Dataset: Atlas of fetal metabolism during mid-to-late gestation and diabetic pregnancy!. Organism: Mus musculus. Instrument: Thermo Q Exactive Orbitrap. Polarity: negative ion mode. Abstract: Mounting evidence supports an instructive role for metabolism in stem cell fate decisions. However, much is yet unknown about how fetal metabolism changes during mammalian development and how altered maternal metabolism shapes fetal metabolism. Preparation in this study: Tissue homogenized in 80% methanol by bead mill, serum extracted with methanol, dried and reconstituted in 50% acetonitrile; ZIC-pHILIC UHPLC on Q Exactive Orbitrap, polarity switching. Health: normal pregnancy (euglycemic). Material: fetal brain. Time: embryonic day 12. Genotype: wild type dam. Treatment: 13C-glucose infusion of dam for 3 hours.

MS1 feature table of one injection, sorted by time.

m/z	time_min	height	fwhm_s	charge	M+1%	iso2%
334.0792	7.09	4.2e4	19	-	-	-
175.0589	7.09	3.4e4	69	-	-	-
179.9952	7.09	2.1e4	19	-	-	-
999.1035	7.14	2.0e5	16	-	-	-
124.0269	7.14	1.9e5	15	-	-	-
631.1361	7.14	1.8e5	19	-	-	-
248.9756	7.14	1.7e5	15	-	-	-
90.0447	7.14	1.2e5	9	-	-	-
182.9342	7.14	8.4e4	71	-	-	-
299.0992	7.14	8.2e4	22	-	-	-
182.9870	7.14	8.1e4	52	-	-	-
80.9634	7.14	7.5e4	109	-	-	-
159.0642	7.14	7.3e4	35	-	-	-
242.0780	7.14	6.3e4	25	-	-	-
152.9938	7.14	5.9e4	22	-	-	-
205.0334	7.14	4.3e4	19	-	-	-
93.9703	7.14	3.9e4	16	-	-	-
310.0888	7.19	1.9e5	21	-	-	-
343.0793	7.19	1.6e5	24	-	-	-
147.0660	7.19	1.4e5	9	-	-	-
226.0466	7.19	1.0e5	22	-	-	-
106.9788	7.19	9.4e4	18	-	-	-
756.1493	7.19	9.1e4	16	-	-	-
167.9953	7.19	8.1e4	21	-	-	-
270.0272	7.19	8.0e4	19	-	-	-
81.9511	7.19	6.0e4	24	-	-	-
128.0056	7.19	5.6e4	21	-	-	-
88.0280	7.19	5.5e4	18	-	-	-
197.9735	7.19	5.2e4	31	-	-	-
149.9846	7.19	4.8e4	18	-	-	-
302.0989	7.19	4.6e4	18	-	-	-
330.0741	7.19	4.3e4	28	-	-	-
272.0430	7.19	4.0e4	15	-	-	-
331.5528	7.19	3.7e4	18	-	-	-
181.9961	7.19	3.6e4	18	-	-	-
184.9315	7.19	3.0e4	268	-	-	-
224.0810	7.19	2.6e4	299	-	-	-
250.0185	7.24	2.0e5	18	-	-	-
329.1218	7.24	5.9e4	38	-	-	-
232.0807	7.24	5.1e4	24	-	-	-
262.0552	7.24	4.0e4	21	-	-	-
404.1107	7.24	3.2e4	21	-	-	-
333.0586	7.24	2.3e4	25	-	-	-
88.0474	7.29	1.2e5	18	-	-	-
315.0483	7.29	1.2e5	21	-	-	-
880.1439	7.29	1.1e5	15	-	-	-
278.9965	7.29	9.1e4	28	-	-	-
88.0302	7.29	8.9e4	21	-	-	-
182.9896	7.29	7.7e4	58	-	-	-
174.9899	7.29	7.4e4	25	-	-	-
380.0889	7.29	7.3e4	21	-	-	-
369.0915	7.29	6.9e4	18	-	-	-
402.1616	7.29	6.3e4	15	-	-	-
88.0353	7.29	6.0e4	12	-	-	-
334.0426	7.29	6.0e4	21	-	-	-
163.9855	7.29	4.3e4	18	-	-	-
185.0742	7.29	4.3e4	37	-	-	-
423.0925	7.29	4.2e4	15	-	-	-
119.9739	7.29	4.1e4	18	-	-	-
254.0323	7.29	4.0e4	40	-	-	-
311.0601	7.29	3.6e4	21	-	-	-
220.1451	7.29	3.4e4	185	-	-	-
253.0117	7.29	3.2e4	24	-	-	-
363.0714	7.34	2.1e5	21	-	-	-
270.0748	7.34	2.1e5	24	1	17	-
471.0671	7.34	1.9e5	25	1	19	-
755.1306	7.34	1.5e5	18	-	-	-
238.0185	7.34	1.2e5	25	-	-	-
255.0751	7.34	1.2e5	21	-	-	-
386.1438	7.34	1.1e5	18	-	-	-
261.1299	7.34	1.1e5	15	-	-	-
236.0029	7.34	9.6e4	24	-	-	-
142.9965	7.34	9.4e4	69	-	-	-
112.9860	7.34	9.1e4	24	-	-	-
277.0568	7.34	8.6e4	24	-	-	-
270.0635	7.34	8.0e4	25	-	-	-
886.1985	7.34	6.8e4	15	-	-	-
375.0351	7.34	6.6e4	28	-	-	-
341.1476	7.34	5.3e4	21	-	-	-
173.0435	7.34	4.7e4	55	-	-	-
432.1258	7.34	3.9e4	37	-	-	-
429.1485	7.34	2.9e4	18	-	-	-
190.0339	7.39	2.2e5	24	-	-	-
511.1573	7.39	1.8e5	21	-	-	-
365.0337	7.39	1.7e5	21	-	-	-
636.1712	7.39	1.6e5	18	-	-	-
189.0022	7.39	1.4e5	28	-	-	-
793.1664	7.39	1.3e5	18	-	-	-
145.0396	7.39	1.2e5	18	-	-	-
349.0391	7.39	1.2e5	18	-	-	-
241.0100	7.39	1.2e5	25	1	24	-
299.0302	7.39	1.1e5	24	-	-	-
152.0421	7.39	1.0e5	18	-	-	-
131.0572	7.39	8.5e4	18	-	-	-
761.1849	7.39	7.7e4	18	-	-	-
349.0635	7.39	7.5e4	18	-	-	-
202.0703	7.39	7.4e4	24	-	-	-
310.1234	7.39	6.7e4	15	-	-	-
130.0761	7.39	6.7e4	15	-	-	-
413.1534	7.39	5.8e4	25	-	-	-
632.1123	7.39	5.5e4	18	-	-	-
125.0160	7.39	4.9e4	15	-	-	-
912.1246	7.39	4.9e4	21	-	-	-
421.0768	7.39	4.8e4	18	-	-	-
228.0794	7.39	4.8e4	12	-	-	-
125.0336	7.39	4.4e4	22	-	-	-
276.1294	7.39	4.3e4	15	-	-	-
369.0649	7.39	3.9e4	16	-	-	-
757.1280	7.39	3.7e4	12	-	-	-
131.0280	7.39	3.0e4	18	-	-	-
131.0602	7.39	2.4e4	16	-	-	-
311.1664	7.39	2.1e4	27	-	-	-
175.0843	7.44	1.7e5	15	-	-	-
337.0869	7.44	1.7e5	21	1	27	-
383.0440	7.44	1.7e5	30	-	-	-
319.0761	7.44	1.4e5	18	-	-	-
667.1141	7.44	1.3e5	21	1	32	-
146.0567	7.44	1.2e5	30	-	-	-
71.0120	7.44	1.2e5	67	-	-	-
73.5676	7.44	1.2e5	21	-	-	-
113.0224	7.44	1.1e5	34	-	-	-
114.0178	7.44	1.1e5	25	-	-	-
175.0338	7.44	1.1e5	18	-	-	-
121.0388	7.44	1.1e5	27	-	-	-
174.9914	7.44	1.0e5	16	-	-	-
149.0733	7.44	6.5e4	19	-	-	-
175.0101	7.44	5.7e4	25	-	-	-
175.0370	7.44	5.7e4	28	-	-	-
110.0064	7.44	5.4e4	18	-	-	-
321.0440	7.44	5.3e4	28	-	-	-
195.0418	7.44	5.3e4	22	-	-	-
366.0652	7.44	4.9e4	25	-	-	-
253.0549	7.44	4.9e4	25	-	-	-
808.1664	7.44	4.5e4	18	-	-	-
73.5664	7.44	3.9e4	24	-	-	-
118.0392	7.44	3.8e4	18	-	-	-
276.0836	7.44	3.5e4	18	-	-	-
180.0576	7.44	3.3e4	16	-	-	-
73.6790	7.44	3.0e4	15	-	-	-
350.0467	7.50	1.7e5	22	-	-	-
145.0416	7.50	1.2e5	22	-	-	-
378.0700	7.50	1.1e5	25	-	-	-
174.9609	7.50	1.1e5	27	-	-	-
167.0416	7.50	9.6e4	25	-	-	-
383.0973	7.50	7.4e4	22	-	-	-
325.1231	7.50	6.7e4	16	-	-	-
323.0709	7.50	6.2e4	18	-	-	-
195.0397	7.50	6.1e4	22	-	-	-
401.0541	7.50	5.4e4	30	-	-	-
771.1160	7.50	5.2e4	12	-	-	-
195.0583	7.50	5.1e4	24	-	-	-
527.0850	7.50	4.2e4	12	-	-	-
361.0901	7.50	3.8e4	18	-	-	-
305.0609	7.50	3.6e4	16	-	-	-
388.0790	7.50	3.5e4	15	-	-	-
918.1812	7.50	3.4e4	12	-	-	-
288.0739	7.50	2.8e4	12	-	-	-
292.0569	7.55	8.8e4	16	-	-	-
253.0004	7.55	8.8e4	28	-	-	-
365.1328	7.55	8.4e4	24	-	-	-
341.0488	7.55	8.3e4	19	-	-	-
175.0542	7.55	7.2e4	19	-	-	-
182.9535	7.55	6.4e4	24	-	-	-
411.0721	7.55	5.6e4	15	-	-	-
255.0071	7.55	5.6e4	12	-	-	-
279.0750	7.55	4.5e4	31	-	-	-
173.9904	7.55	4.0e4	25	-	-	-
337.0390	7.55	3.4e4	25	-	-	-
145.0683	7.55	3.2e4	12	-	-	-
366.0395	7.55	2.5e4	18	-	-	-
95.0232	7.55	2.3e4	12	-	-	-
221.0751	7.60	1.9e5	24	1	26	19
188.1020	7.60	1.6e5	21	-	-	-
471.1017	7.60	1.4e5	21	1	21	-
321.1281	7.60	9.6e4	21	-	-	-
399.0925	7.60	6.8e4	21	-	-	-
196.0268	7.60	6.6e4	21	-	-	-
175.0384	7.60	6.4e4	25	-	-	-
394.0962	7.60	6.3e4	15	-	-	-
453.0701	7.60	6.0e4	12	-	-	-
236.0757	7.60	4.9e4	21	-	-	-
382.5476	7.60	4.9e4	18	-	-	-
266.0863	7.60	4.2e4	27	-	-	-
172.9562	7.60	3.8e4	22	-	-	-
145.0963	7.60	3.3e4	16	-	-	-
116.9576	7.60	2.8e4	22	-	-	-
322.0757	7.65	2.0e5	15	1	33	-
119.0330	7.65	1.7e5	80	-	-	-
217.0811	7.65	1.1e5	24	-	-	-
390.0779	7.65	1.0e5	15	-	-	-
293.0407	7.65	9.2e4	12	-	-	-
328.0562	7.65	9.0e4	15	-	-	-
271.0587	7.65	8.7e4	12	-	-	-
324.0822	7.65	6.4e4	12	-	-	-
339.0612	7.65	6.3e4	12	-	-	-
306.1321	7.65	5.9e4	18	-	-	-
766.1023	7.65	4.8e4	15	-	-	-
295.0917	7.65	3.9e4	21	-	-	-
264.1072	7.70	1.6e5	24	-	-	-
291.0754	7.70	1.0e5	21	-	-	-
324.0915	7.70	9.3e4	21	-	-	-
193.0335	7.70	8.2e4	30	-	-	-
521.1284	7.70	7.6e4	12	-	-	-
145.0487	7.70	7.5e4	77	-	-	-
263.0074	7.70	6.9e4	21	-	-	-
328.1256	7.70	6.7e4	15	-	-	-
313.1261	7.70	6.6e4	12	-	-	-
272.0871	7.70	6.5e4	27	-	-	-
357.1311	7.70	5.9e4	24	-	-	-
168.0225	7.70	4.3e4	24	-	-	-
130.9990	7.70	4.2e4	15	-	-	-
170.0440	7.70	3.9e4	15	-	-	-
294.0736	7.70	3.7e4	18	-	-	-
247.0375	7.70	3.4e4	12	-	-	-
99.0432	7.70	2.7e4	36	-	-	-
189.0387	7.70	2.7e4	43	-	-	-
117.0538	7.70	2.4e4	87	-	-	-
307.1125	7.75	1.9e5	24	1	18	-
146.0906	7.75	1.8e5	21	-	-	-
166.0159	7.75	1.8e5	27	-	-	-
151.0602	7.75	1.4e5	12	-	-	-
315.0786	7.75	1.2e5	24	-	-	-
444.1690	7.75	1.1e5	18	-	-	-
96.9566	7.75	9.3e4	15	-	-	-
306.0928	7.75	7.2e4	12	-	-	-
317.0854	7.75	7.0e4	21	-	-	-
282.0268	7.75	6.5e4	46	-	-	-
316.0820	7.75	6.2e4	27	-	-	-
302.0971	7.75	5.6e4	15	-	-	-
276.1084	7.75	5.1e4	18	-	-	-
96.9750	7.75	5.0e4	24	-	-	-
144.0647	7.75	4.5e4	30	-	-	-
147.0945	7.75	3.9e4	21	-	-	-
498.1436	7.75	3.8e4	30	-	-	-
359.1660	7.75	3.7e4	15	-	-	-
475.1430	7.75	3.5e4	15	-	-	-
637.1886	7.75	3.2e4	12	-	-	-
326.1069	7.75	3.0e4	15	-	-	-
94.9903	7.75	2.9e4	33	-	-	-
192.0680	7.75	2.8e4	12	-	-	-
469.1227	7.79	1.5e5	18	-	-	-
173.0547	7.79	1.1e5	21	-	-	-
361.0993	7.79	8.9e4	21	1	34	-
292.0661	7.79	8.8e4	24	-	-	-
96.9641	7.79	7.1e4	12	-	-	-
544.1636	7.79	5.1e4	15	-	-	-
278.0499	7.79	5.1e4	52	-	-	-
727.2285	7.79	3.7e4	18	-	-	-
156.0648	7.79	2.5e4	33	-	-	-
148.0698	7.85	2.2e5	12	-	-	-
146.0677	7.85	2.1e5	15	-	-	-
293.0972	7.85	1.5e5	24	-	-	-
152.0000	7.85	1.4e5	21	-	-	-
146.0488	7.85	1.4e5	30	-	-	-
146.0196	7.85	1.3e5	18	-	-	-
244.0130	7.85	1.3e5	15	-	-	-
146.0295	7.85	1.1e5	18	-	-	-
295.1034	7.85	9.5e4	24	-	-	-
294.1002	7.85	7.6e4	18	-	-	-
204.0494	7.85	6.8e4	24	-	-	-
182.9700	7.85	6.5e4	49	-	-	-
146.0161	7.85	6.4e4	27	-	-	-
244.1088	7.85	5.5e4	12	-	-	-
214.0805	7.85	5.0e4	21	-	-	-
423.0270	7.85	4.5e4	25	-	-	-
214.0112	7.85	3.9e4	18	-	-	-
244.1584	7.85	3.5e4	27	-	-	-
128.0490	7.85	3.5e4	12	-	-	-
148.0257	7.85	3.4e4	18	-	-	-
152.0334	7.85	3.4e4	43	-	-	-
193.0247	7.85	2.6e4	36	-	-	-
302.0526	7.85	2.4e4	12	-	-	-
183.9996	7.85	2.1e4	21	-	-	-
659.2267	7.90	2.2e5	18	1	56	67
146.0360	7.90	1.9e5	21	-	-	-
146.0516	7.90	1.9e5	24	-	-	-
98.9720	7.90	1.9e5	21	-	-	-
96.9577	7.90	1.8e5	12	-	-	-
96.9707	7.90	1.6e5	24	-	-	-
146.0567	7.90	1.6e5	18	-	-	-
226.0467	7.90	1.6e5	21	-	-	-
476.1616	7.90	1.5e5	21	1	48	-
695.2395	7.90	1.4e5	18	1	54	41
512.1743	7.90	1.2e5	15	1	35	20
146.0343	7.90	1.2e5	21	-	-	-
842.2917	7.90	1.1e5	18	1	68	71
245.0547	7.90	1.0e5	21	-	-	-
242.0779	7.90	9.3e4	21	-	-	-
146.0533	7.90	9.0e4	18	-	-	-
351.0913	7.90	8.8e4	27	1	38	-
154.0253	7.90	8.5e4	21	-	-	-
287.0992	7.90	8.3e4	18	-	-	-
105.0642	7.90	8.2e4	21	-	-	-
170.0323	7.90	7.7e4	27	-	-	-
478.1681	7.90	7.6e4	21	1	47	-
169.0291	7.90	7.2e4	27	-	-	-
182.0834	7.90	7.2e4	15	-	-	-
349.1178	7.90	6.4e4	27	-	-	-
209.0677	7.90	6.2e4	21	-	-	-
155.0636	7.90	6.1e4	71	-	-	-
296.1068	7.90	5.7e4	15	-	-	-
107.0435	7.90	5.6e4	24	-	-	-
96.9933	7.90	5.5e4	24	-	-	-
167.0330	7.90	4.8e4	18	-	-	-
174.0106	7.90	4.7e4	21	-	-	-
118.9496	7.90	4.5e4	18	-	-	-
449.1039	7.90	4.5e4	22	-	-	-
250.0914	7.90	4.1e4	24	-	-	-
72.0073	7.90	3.9e4	30	-	-	-
88.9862	7.90	3.3e4	30	-	-	-
301.1132	7.90	3.3e4	18	-	-	-
141.0900	7.90	2.0e4	71	-	-	-
244.0441	7.95	2.1e5	18	-	-	-
174.0295	7.95	2.1e5	19	-	-	-
96.9783	7.95	1.9e5	21	-	-	-
548.1870	7.95	1.9e5	18	-	-	-
294.0490	7.95	1.4e5	18	-	-	-
133.0502	7.95	1.4e5	227	-	-	-
123.9908	7.95	1.3e5	18	-	-	-
200.0546	7.95	9.1e4	24	-	-	-
103.9970	7.95	9.1e4	425	-	-	-
96.9421	7.95	8.5e4	18	-	-	-
180.9501	7.95	8.5e4	30	-	-	-
247.0915	7.95	8.3e4	21	-	-	-
243.9570	7.95	6.6e4	22	-	-	-
257.0889	7.95	5.0e4	15	-	-	-
878.3026	7.95	4.6e4	12	-	-	-
218.0335	7.95	4.5e4	21	-	-	-
283.1029	7.95	4.4e4	19	-	-	-
243.0732	7.95	4.4e4	18	-	-	-
138.9782	7.95	4.4e4	15	-	-	-
244.0368	7.95	4.3e4	22	-	-	-
731.2515	7.95	3.4e4	12	-	-	-
186.0237	7.95	3.3e4	24	-	-	-
202.0014	7.95	3.2e4	21	-	-	-
220.0305	7.95	2.5e4	12	-	-	-
128.0176	7.95	2.4e4	15	-	-	-
480.1749	7.95	2.3e4	12	-	-	-
96.9712	8.00	1.7e5	19	-	-	-
182.9351	8.00	9.6e4	47	-	-	-
132.0421	8.00	7.4e4	15	-	-	-
182.0308	8.00	6.6e4	12	-	-	-
490.1770	8.00	5.1e4	15	-	-	-
266.0394	8.00	4.7e4	27	-	-	-
337.1260	8.00	4.4e4	36	-	-	-
96.9812	8.00	3.5e4	15	-	-	-
174.0451	8.05	2.0e5	22	-	-	-
156.0281	8.05	1.7e5	22	-	-	-
96.9792	8.05	1.4e5	12	-	-	-
174.0489	8.05	1.3e5	15	-	-	-
132.0325	8.05	1.0e5	25	-	-	-
116.0697	8.05	1.0e5	28	-	-	-
673.2425	8.05	8.3e4	15	-	-	-
343.0885	8.05	6.6e4	22	-	-	-
174.0512	8.05	6.5e4	15	-	-	-
132.0349	8.05	6.2e4	19	-	-	-
213.0149	8.05	6.0e4	25	-	-	-
160.0374	8.05	5.9e4	19	-	-	-
133.0148	8.05	5.3e4	22	-	-	-
645.2108	8.05	4.3e4	12	1	61	-
382.0977	8.05	4.3e4	12	-	-	-
132.0078	8.05	3.3e4	22	-	-	-
267.0710	8.05	3.3e4	25	-	-	-
357.1522	8.05	2.9e4	15	-	-	-
281.2467	8.05	2.5e4	105	-	-	-
178.0524	8.10	2.0e5	22	-	-	-
334.1232	8.10	2.0e5	22	1	15	-
175.0359	8.10	1.9e5	22	-	-	-
142.0490	8.10	1.9e5	25	-	-	-
131.0807	8.10	1.1e5	22	-	-	-
182.0412	8.10	7.5e4	22	-	-	-
357.1043	8.10	6.8e4	19	-	-	-
526.1897	8.10	4.8e4	15	-	-	-
177.0388	8.10	4.5e4	25	-	-	-
303.0699	8.10	3.7e4	19	-	-	-
175.0170	8.10	3.4e4	15	-	-	-
462.1459	8.10	3.2e4	15	-	-	-
241.2154	8.10	3.0e4	102	-	-	-
161.0568	8.10	2.9e4	15	-	-	-
132.0239	8.15	1.5e5	15	-	-	-
174.0988	8.15	1.3e5	12	-	-	-
174.0535	8.15	1.0e5	19	-	-	-
174.0226	8.15	8.5e4	15	-	-	-
132.0682	8.15	8.2e4	15	-	-	-
116.0051	8.15	8.2e4	25	-	-	-
174.0270	8.15	7.8e4	25	-	-	-
301.0631	8.15	7.6e4	15	-	-	-
89.0420	8.15	7.2e4	28	-	-	-
174.0698	8.15	6.8e4	19	-	-	-
243.0967	8.15	6.6e4	22	-	-	-
247.0374	8.15	6.1e4	19	-	-	-
397.1269	8.15	5.7e4	22	-	-	-
160.0808	8.15	5.2e4	22	-	-	-
132.0167	8.15	5.1e4	12	-	-	-
236.0756	8.15	4.8e4	13	-	-	-
117.0085	8.15	4.5e4	19	-	-	-
321.0852	8.15	4.0e4	19	-	-	-
302.0666	8.15	4.0e4	12	-	-	-
90.0453	8.15	3.6e4	15	-	-	-
134.0521	8.15	3.5e4	19	-	-	-
